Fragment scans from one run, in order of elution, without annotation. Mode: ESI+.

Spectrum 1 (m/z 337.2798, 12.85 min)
{224.9726, 100}
{238.9871, 68}
{184.9495, 59}
{188.9359, 44}
{253.0278, 40}
{170.9198, 27}
{208.9588, 25}
{267.0021, 23}
{211.0079, 23}
{219.0477, 22}
{226.0349, 21}
{235.0058, 19}
{213.0151, 19}
{249.1756, 19}
{247.1309, 18}
{223.0181, 18}
{307.0631, 18}
{291.0255, 17}

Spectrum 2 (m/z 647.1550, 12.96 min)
{527.3615, 100}
{528.3651, 25}
{351.2319, 12}
{567.3309, 8}
{239.0038, 6}
{627.3328, 5}
{352.1791, 4}
{529.3018, 3}
{349.1902, 3}
{543.3518, 3}

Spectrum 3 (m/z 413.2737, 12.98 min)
{393.2738, 100}
{394.3698, 95}
{395.3769, 59}
{309.1371, 15}
{190.9958, 12}
{383.2224, 11}
{285.1101, 11}
{286.0774, 10}
{396.2251, 9}
{287.1383, 9}
{367.1532, 9}
{301.0975, 9}
{249.1469, 8}
{299.1015, 8}
{370.6785, 8}
{171.0013, 8}
{384.2348, 8}
{303.1440, 8}

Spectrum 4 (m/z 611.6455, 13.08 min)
{299.1487, 100}
{335.1482, 81}
{333.1702, 19}
{336.2091, 15}
{300.1322, 13}
{301.1544, 13}
{317.1003, 10}
{334.1511, 6}
{302.2094, 5}
{297.1069, 4}
{337.2426, 4}
{319.1113, 4}
{314.2269, 3}
{318.1183, 3}

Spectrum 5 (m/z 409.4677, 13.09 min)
{284.1341, 100}
{267.1508, 92}
{285.1343, 89}
{391.2291, 63}
{283.1369, 34}
{392.2621, 23}
{365.3255, 22}
{393.2616, 18}
{265.0933, 16}
{286.1190, 16}
{209.1234, 15}
{249.0917, 15}
{268.1230, 14}
{351.1732, 13}
{227.0436, 13}
{211.0721, 13}
{201.0644, 11}
{250.0531, 10}

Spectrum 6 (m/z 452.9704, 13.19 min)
{312.3472, 100}
{313.3621, 25}
{172.2218, 7}
{184.2387, 6}

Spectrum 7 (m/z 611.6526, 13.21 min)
{299.1443, 100}
{335.2197, 94}
{330.9850, 31}
{464.2673, 27}
{594.3695, 23}
{595.3340, 23}
{593.0870, 23}
{300.1606, 22}
{333.1161, 20}
{601.0956, 16}
{315.1216, 15}
{319.1677, 15}
{317.1898, 14}
{297.0923, 12}
{336.2025, 12}
{600.6810, 12}
{337.0726, 11}
{284.3059, 11}

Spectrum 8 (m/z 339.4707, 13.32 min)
{321.2234, 100}
{303.3060, 45}
{304.2064, 19}
{123.0740, 18}
{213.0797, 17}
{322.2664, 14}
{171.0756, 14}
{195.1289, 11}
{231.8971, 11}
{265.1426, 10}
{269.1650, 9}
{266.1154, 9}
{223.0268, 9}
{137.1254, 8}
{227.1401, 8}
{167.1370, 8}
{233.0219, 8}
{177.1468, 8}

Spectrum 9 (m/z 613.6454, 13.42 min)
{335.1946, 100}
{337.1884, 33}
{336.2004, 16}
{317.2214, 11}
{331.1529, 8}
{319.2252, 6}
{338.1619, 6}

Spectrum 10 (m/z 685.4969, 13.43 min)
{515.3621, 100}
{651.4765, 86}
{640.3840, 81}
{649.3578, 77}
{647.3497, 75}
{674.8277, 75}
{373.2398, 70}
{335.2141, 65}
{581.4594, 62}
{641.3546, 60}
{653.4222, 56}
{669.3309, 51}
{232.0276, 47}
{393.1923, 47}
{445.2167, 44}
{361.0575, 44}
{570.2736, 43}
{681.4291, 42}

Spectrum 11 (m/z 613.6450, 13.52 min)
{299.1925, 100}
{337.1917, 64}
{335.1699, 34}
{300.1801, 16}
{301.1854, 13}
{338.1946, 12}
{319.1734, 10}
{317.1609, 5}
{336.2022, 4}
{333.2040, 3}

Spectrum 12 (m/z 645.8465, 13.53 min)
{333.1896, 100}
{335.1971, 86}
{331.1368, 48}
{337.1955, 21}
{336.2349, 18}
{334.2180, 17}
{332.1251, 16}
{441.2630, 15}
{351.1948, 15}
{609.3588, 14}
{316.9941, 13}
{611.4983, 12}
{329.1602, 12}
{338.1978, 12}
{611.2944, 12}
{317.2390, 11}
{462.2100, 10}
{331.2892, 10}

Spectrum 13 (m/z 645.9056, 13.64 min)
{441.2111, 100}
{591.3551, 60}
{385.1835, 57}
{333.1572, 45}
{627.3969, 44}
{291.0785, 35}
{335.2003, 34}
{351.2300, 29}
{629.4135, 28}
{331.1664, 27}
{337.1774, 26}
{611.4080, 25}
{628.3954, 25}
{347.0776, 24}
{601.4188, 23}
{626.4210, 23}
{334.1800, 21}
{349.0926, 21}

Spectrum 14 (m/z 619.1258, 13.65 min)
{601.2866, 100}
{600.3541, 56}
{599.3088, 40}
{599.0511, 32}
{573.3250, 32}
{323.2508, 25}
{582.2863, 25}
{603.1791, 25}
{447.4494, 24}
{304.0915, 24}
{617.3216, 23}
{602.2422, 22}
{469.2824, 21}
{600.6442, 21}
{511.1826, 21}
{437.2042, 21}
{321.1744, 21}
{571.2380, 20}

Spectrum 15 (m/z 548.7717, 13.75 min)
{294.2638, 100}
{370.2464, 31}
{298.2431, 23}
{295.2062, 22}
{370.7841, 15}
{530.4727, 13}
{531.2563, 5}
{299.2142, 4}
{371.1685, 3}
{361.7093, 3}
{379.3416, 3}

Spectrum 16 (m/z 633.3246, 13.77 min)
{601.2273, 100}
{602.1935, 30}
{603.1790, 10}
{631.3638, 5}
{574.4211, 4}
{499.1603, 3}
{573.3789, 3}
{337.2346, 3}
{335.1448, 3}
{615.2426, 3}

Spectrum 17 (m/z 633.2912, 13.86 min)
{337.2157, 100}
{601.2218, 22}
{338.2167, 18}
{631.4301, 16}
{319.1862, 10}
{335.2144, 9}
{317.1752, 8}
{613.3788, 7}
{602.2276, 6}
{320.2151, 4}
{597.3519, 4}
{616.4119, 4}
{375.2010, 4}
{615.3706, 3}
{614.4347, 3}
{571.3830, 3}

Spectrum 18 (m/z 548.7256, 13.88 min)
{294.2578, 100}
{300.2551, 19}
{337.1696, 14}
{298.2603, 10}
{530.5164, 10}
{379.2025, 9}
{282.2337, 9}
{319.2030, 8}
{529.2512, 8}
{531.3184, 7}
{264.2142, 6}
{532.4744, 5}
{250.0762, 5}
{295.2621, 5}
{370.2613, 4}
{338.3021, 4}
{292.2667, 4}
{514.4487, 3}

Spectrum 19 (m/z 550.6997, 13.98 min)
{294.2342, 100}
{295.2015, 19}
{300.2595, 19}
{532.3292, 6}
{282.2930, 5}
{532.5371, 5}
{533.2643, 4}

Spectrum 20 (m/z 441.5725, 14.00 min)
{424.3260, 100}
{233.1212, 44}
{235.0519, 43}
{187.0824, 40}
{423.3030, 39}
{425.3207, 35}
{159.1109, 34}
{394.2635, 32}
{260.0844, 26}
{203.1991, 22}
{277.0547, 21}
{161.1206, 21}
{231.2023, 21}
{255.1468, 19}
{147.0098, 17}
{303.1285, 17}
{285.1484, 16}
{189.0884, 16}

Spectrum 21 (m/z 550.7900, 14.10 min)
{294.2502, 100}
{296.3094, 80}
{532.4535, 28}
{300.2233, 18}
{298.1856, 15}
{297.2797, 14}
{533.4506, 14}
{295.3021, 14}
{282.2372, 11}
{299.1704, 7}
{534.3970, 7}
{280.2398, 6}
{507.4611, 5}
{339.2193, 4}
{343.1372, 4}
{515.4761, 4}
{415.2970, 3}
{514.5483, 3}

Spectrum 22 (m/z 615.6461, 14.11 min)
{337.1951, 100}
{301.1885, 55}
{307.2703, 39}
{319.1609, 20}
{338.2346, 18}
{308.2119, 12}
{597.2966, 11}
{596.2689, 10}
{335.1171, 10}
{293.0981, 9}
{309.2535, 8}
{598.1230, 8}
{302.1534, 6}
{579.3959, 4}
{599.4086, 4}
{293.2851, 4}
{319.2588, 4}
{469.3039, 3}

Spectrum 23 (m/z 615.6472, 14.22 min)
{337.2064, 100}
{301.1713, 45}
{307.2678, 27}
{319.2164, 20}
{596.4408, 18}
{597.3694, 16}
{338.2016, 12}
{599.3679, 11}
{308.2457, 9}
{335.2174, 8}
{302.2026, 8}
{535.3290, 8}
{293.2883, 7}
{320.2370, 7}
{598.3981, 7}
{332.0386, 7}
{457.2614, 6}
{577.2743, 6}

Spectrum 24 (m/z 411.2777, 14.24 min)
{285.1579, 100}
{391.3006, 73}
{393.2737, 54}
{353.2427, 50}
{283.1129, 32}
{392.2361, 26}
{297.1251, 24}
{189.0315, 21}
{267.0925, 21}
{227.1120, 21}
{339.1863, 20}
{284.1167, 19}
{341.2135, 17}
{217.0939, 17}
{286.1751, 17}
{340.2340, 16}
{133.0774, 15}
{205.0729, 15}

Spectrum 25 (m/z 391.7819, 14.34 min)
{148.9984, 100}
{279.0616, 32}
{166.9990, 23}
{113.0989, 8}
{149.9915, 8}
{260.7340, 5}
{260.1500, 4}

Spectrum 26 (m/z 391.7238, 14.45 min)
{149.0118, 100}
{279.0564, 28}
{166.9890, 27}
{149.9957, 16}
{268.1436, 15}
{113.1303, 9}
{260.9409, 8}
{279.9990, 5}
{259.8825, 5}
{289.0969, 4}
{269.1064, 4}
{278.2145, 3}

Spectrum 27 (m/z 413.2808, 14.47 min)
{393.2414, 100}
{394.2868, 41}
{301.0614, 21}
{269.1174, 14}
{268.1565, 11}
{395.3920, 8}
{189.0798, 6}
{309.1752, 5}
{335.1828, 5}
{259.1927, 5}
{302.0534, 4}
{267.1239, 4}
{283.2018, 4}
{173.0643, 4}
{287.1152, 4}
{270.1391, 3}
{384.2975, 3}
{375.3113, 3}

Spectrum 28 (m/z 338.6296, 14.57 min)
{321.3076, 100}
{303.2834, 99}
{322.3018, 21}
{304.2706, 17}
{149.0885, 12}
{135.0831, 11}
{163.1918, 9}
{226.1924, 8}
{268.3027, 7}
{177.0836, 7}
{254.2771, 7}
{191.1403, 7}
{221.2138, 6}
{247.1946, 5}
{198.1335, 5}
{137.0745, 5}
{233.1304, 5}
{205.1187, 5}

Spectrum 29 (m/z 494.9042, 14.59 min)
{270.2757, 100}
{476.3428, 20}
{475.3323, 15}
{479.3463, 13}
{435.2590, 11}
{271.2452, 10}
{368.1568, 9}
{363.2561, 8}
{283.1162, 8}
{389.3242, 8}
{381.1915, 8}
{383.3037, 8}
{478.2062, 7}
{382.2250, 7}
{478.4793, 7}
{450.4968, 7}
{477.2827, 7}
{242.1464, 7}

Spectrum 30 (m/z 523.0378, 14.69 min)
{298.3536, 100}
{270.2955, 74}
{299.3533, 13}
{271.3067, 12}
{272.3050, 5}
{268.2235, 4}
{300.3449, 4}

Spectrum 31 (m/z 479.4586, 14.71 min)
{197.0250, 100}
{198.0641, 15}
{460.5449, 14}
{427.4656, 12}
{443.4186, 9}
{461.4886, 8}
{263.0389, 8}
{378.3717, 7}
{203.1157, 7}
{349.0221, 6}
{433.2800, 6}
{417.2407, 6}
{462.2406, 5}
{325.7115, 5}
{411.3041, 5}
{228.1267, 5}
{174.0842, 5}
{145.0844, 5}

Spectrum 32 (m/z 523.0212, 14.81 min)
{298.3380, 100}
{270.2925, 70}
{299.2765, 16}
{296.2930, 8}
{412.2667, 7}
{503.2703, 6}
{300.0247, 6}
{268.2768, 6}
{505.3906, 5}
{463.2641, 4}
{493.2141, 4}
{506.2199, 4}
{411.2473, 3}
{461.1640, 3}
{264.2597, 3}

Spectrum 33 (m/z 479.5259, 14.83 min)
{459.4151, 100}
{197.0274, 90}
{460.3482, 49}
{461.3754, 45}
{462.3088, 34}
{405.2873, 26}
{277.0842, 24}
{433.3381, 19}
{259.1461, 18}
{463.2652, 16}
{311.1880, 15}
{260.1609, 15}
{277.3229, 13}
{427.3267, 12}
{448.4902, 11}
{431.2755, 11}
{349.1518, 10}
{409.2017, 10}

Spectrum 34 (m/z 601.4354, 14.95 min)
{599.5270, 100}
{582.4315, 57}
{371.1931, 56}
{319.1992, 56}
{307.1269, 53}
{475.2816, 52}
{581.3541, 38}
{557.2506, 30}
{415.1955, 29}
{539.3427, 29}
{429.3429, 28}
{331.1939, 28}
{337.1475, 26}
{419.2579, 23}
{445.2052, 22}
{501.2870, 22}
{597.5425, 22}
{452.3327, 21}

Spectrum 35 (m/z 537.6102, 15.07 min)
{255.1035, 100}
{196.9930, 15}
{256.1114, 13}
{212.9964, 12}
{256.2715, 5}
{477.1468, 3}

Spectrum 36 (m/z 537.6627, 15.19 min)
{255.0827, 100}
{197.0990, 24}
{213.0105, 11}
{256.1620, 6}
{519.3907, 5}
{473.2851, 5}
{361.0535, 4}
{199.0507, 4}
{520.5341, 4}

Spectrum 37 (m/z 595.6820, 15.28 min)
{313.1543, 100}
{255.0874, 29}
{271.0902, 21}
{314.1930, 16}
{256.1322, 5}

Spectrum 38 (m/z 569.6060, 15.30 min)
{313.1303, 100}
{255.1439, 37}
{271.1313, 25}
{314.1557, 19}
{272.0764, 4}
{315.1877, 3}
{256.0270, 3}
{213.0544, 3}

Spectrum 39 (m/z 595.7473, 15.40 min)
{313.1338, 100}
{255.0977, 30}
{271.1154, 18}
{314.1422, 11}

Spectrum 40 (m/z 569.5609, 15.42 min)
{313.1580, 100}
{255.0942, 25}
{314.0937, 21}
{271.1356, 19}
{551.4945, 16}
{535.2984, 14}
{553.2415, 11}
{533.3623, 8}
{550.3217, 8}
{177.0897, 8}
{311.2454, 8}
{424.4028, 8}
{469.2157, 8}
{327.1027, 7}
{290.9796, 7}
{371.0351, 7}
{395.3039, 6}
{497.3623, 6}

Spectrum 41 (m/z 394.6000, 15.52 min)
{134.1001, 100}
{323.2238, 42}
{322.1959, 27}
{282.1622, 9}
{135.0983, 7}
{308.2025, 6}
{324.2706, 5}

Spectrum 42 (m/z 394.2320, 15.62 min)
{268.1385, 100}
{269.1516, 36}
{267.1517, 18}
{211.0886, 11}
{335.2340, 9}
{283.1998, 8}
{270.1831, 7}
{309.1666, 7}
{323.2367, 6}
{375.2610, 6}
{199.1132, 6}
{251.1283, 5}
{297.1991, 4}
{213.1248, 4}
{241.1546, 4}
{134.0796, 4}
{265.1380, 4}
{336.2531, 4}

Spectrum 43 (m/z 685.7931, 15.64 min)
{616.4538, 100}
{515.3875, 96}
{552.7720, 94}
{493.4596, 72}
{615.5236, 57}
{629.1157, 56}
{221.9907, 51}
{333.1469, 45}
{390.1469, 43}
{361.2720, 41}
{666.2095, 31}
{676.3971, 29}
{637.0226, 28}
{629.3773, 28}
{630.3975, 27}
{405.1790, 27}
{458.3034, 27}
{597.2096, 27}

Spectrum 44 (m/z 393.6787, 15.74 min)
{268.1440, 100}
{269.1501, 38}
{267.1074, 17}
{134.1201, 16}
{335.2281, 11}
{322.1940, 9}
{199.0858, 9}
{309.2136, 8}
{251.1465, 7}
{323.2303, 7}
{211.0588, 7}
{270.2318, 6}
{291.1834, 6}
{225.0736, 5}
{241.1367, 4}
{185.0832, 4}
{375.2921, 4}
{227.1723, 4}

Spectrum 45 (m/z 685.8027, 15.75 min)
{387.7411, 100}
{573.3655, 69}
{571.2728, 55}
{388.2422, 45}
{387.2726, 44}
{449.3347, 41}
{428.2406, 38}
{651.3038, 30}
{621.8651, 29}
{389.3031, 29}
{430.2406, 25}
{667.5844, 18}
{199.1140, 15}
{374.1148, 13}
{539.2422, 12}
{371.3330, 11}
{515.3461, 10}
{625.5202, 10}

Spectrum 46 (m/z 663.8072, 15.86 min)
{607.3381, 100}
{551.2821, 70}
{552.2658, 34}
{608.2916, 25}
{495.3141, 20}
{496.2619, 13}
{553.2878, 5}
{497.2791, 4}
{609.2970, 4}

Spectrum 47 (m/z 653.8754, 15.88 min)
{371.1913, 100}
{313.1617, 47}
{329.1580, 17}
{372.1829, 16}
{314.2012, 6}
{271.1331, 6}
{330.1342, 5}
{373.2095, 3}

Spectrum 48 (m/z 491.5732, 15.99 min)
{473.4154, 100}
{474.4148, 42}
{259.1617, 35}
{277.1786, 20}
{377.3005, 11}
{241.1429, 9}
{475.2918, 8}
{443.4146, 7}
{451.2793, 6}
{217.2338, 6}
{278.1924, 5}
{163.1028, 5}
{381.1504, 4}
{489.4449, 4}
{247.2026, 4}
{472.3763, 4}
{185.0823, 4}
{472.8691, 4}

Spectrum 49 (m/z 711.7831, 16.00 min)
{429.2566, 100}
{371.2148, 35}
{430.2639, 24}
{387.2256, 21}
{329.1667, 15}
{372.2056, 7}
{388.2014, 5}

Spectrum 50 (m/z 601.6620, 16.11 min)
{349.1579, 100}
{350.2137, 21}
{459.3296, 17}
{429.3715, 5}
{532.5215, 4}
{571.2822, 4}
{273.2348, 4}
{599.3318, 3}
{547.3334, 3}
{374.3672, 3}
{584.4177, 3}

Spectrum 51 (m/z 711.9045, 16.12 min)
{429.2697, 100}
{371.2267, 29}
{387.1694, 23}
{430.2550, 22}
{329.1914, 10}
{372.2326, 6}
{388.2630, 5}
{695.1783, 3}

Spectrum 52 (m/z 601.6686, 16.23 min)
{349.1398, 100}
{459.3845, 39}
{350.1499, 34}
{415.1610, 26}
{371.1778, 26}
{545.3386, 19}
{429.2356, 18}
{416.1377, 17}
{584.5389, 16}
{584.2588, 15}
{319.2007, 14}
{472.2920, 13}
{321.1784, 13}
{555.2542, 12}
{318.1580, 12}
{582.3956, 12}
{215.0530, 12}
{264.2369, 11}

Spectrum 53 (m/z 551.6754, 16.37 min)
{299.1981, 100}
{532.4301, 64}
{509.2740, 59}
{298.2643, 42}
{541.5186, 34}
{534.2876, 33}
{465.1472, 31}
{394.2211, 31}
{533.3461, 30}
{313.1222, 30}
{510.4572, 29}
{520.4884, 27}
{549.5659, 27}
{243.0455, 26}
{535.1514, 24}
{505.3176, 21}
{287.1202, 20}
{428.2436, 19}

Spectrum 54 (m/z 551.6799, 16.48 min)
{295.1457, 100}
{299.1626, 77}
{509.2717, 68}
{298.3271, 45}
{465.2367, 43}
{510.3435, 41}
{253.0926, 40}
{533.3568, 34}
{425.2065, 34}
{532.4111, 28}
{534.4034, 23}
{509.6171, 17}
{535.3610, 16}
{549.5471, 16}
{287.2532, 16}
{351.2855, 15}
{300.2781, 15}
{520.3794, 14}

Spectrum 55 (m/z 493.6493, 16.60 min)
{475.3745, 100}
{381.2353, 99}
{261.1912, 52}
{243.1737, 30}
{476.3543, 26}
{382.2484, 25}
{279.2189, 22}
{269.1212, 15}
{262.1669, 7}
{244.1816, 5}
{313.1295, 5}
{219.1880, 5}
{383.2470, 4}
{177.1192, 4}
{474.4562, 4}
{187.1713, 4}
{173.0739, 3}
{167.1223, 3}

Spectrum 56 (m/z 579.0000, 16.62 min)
{299.1405, 100}
{535.3463, 24}
{300.1193, 13}
{536.3206, 11}
{295.2222, 10}
{405.2544, 7}
{301.1467, 6}
{562.5176, 5}
{253.0867, 4}
{559.4337, 4}
{325.2077, 4}
{560.4720, 4}
{318.9284, 3}

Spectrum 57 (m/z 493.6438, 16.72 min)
{475.3962, 100}
{261.2014, 41}
{381.2341, 32}
{279.1555, 29}
{243.1546, 26}
{476.3790, 17}
{474.8970, 10}
{382.2783, 9}
{262.1523, 7}
{474.4944, 7}
{477.3120, 4}
{269.1541, 4}
{280.2371, 4}
{313.1878, 4}
{146.9992, 3}

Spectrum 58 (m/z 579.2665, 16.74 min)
{577.3754, 100}
{299.1824, 100}
{535.4080, 72}
{295.1552, 52}
{405.1771, 48}
{562.3947, 43}
{560.3710, 42}
{301.1882, 24}
{561.4841, 23}
{519.3193, 22}
{536.4061, 18}
{432.1481, 16}
{395.3194, 16}
{276.9588, 16}
{375.0880, 14}
{327.1103, 14}
{463.3409, 14}
{425.0489, 14}

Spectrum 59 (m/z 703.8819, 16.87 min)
{569.2717, 100}
{419.0968, 80}
{570.4275, 69}
{666.3932, 58}
{702.3479, 55}
{339.2502, 48}
{505.2173, 42}
{445.9712, 35}
{527.3344, 35}
{350.8032, 34}
{622.8348, 34}
{614.8986, 33}
{577.2831, 33}
{435.2351, 31}
{685.4045, 31}
{481.2905, 30}
{642.0443, 30}
{656.2803, 29}

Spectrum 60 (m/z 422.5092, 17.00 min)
{336.2587, 100}
{337.2592, 26}
{322.2283, 12}
{148.1227, 10}
{350.2603, 10}
{134.1082, 9}
{195.0788, 8}
{351.2552, 6}
{296.2028, 4}
{239.0695, 4}
{420.3628, 3}
{352.2603, 3}
{364.2577, 3}
{377.0387, 3}
{294.1306, 3}

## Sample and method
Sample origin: Fungi
Acquired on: amaZon X
Preparation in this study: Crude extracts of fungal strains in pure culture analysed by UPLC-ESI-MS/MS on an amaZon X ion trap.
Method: UPLC-ESI-MS/MS, amaZon X
Material: crude extract of pure fungal culture
Setting: root endosphere isolate
Data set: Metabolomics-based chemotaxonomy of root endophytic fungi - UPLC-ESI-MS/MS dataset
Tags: Endophytes, Fungi
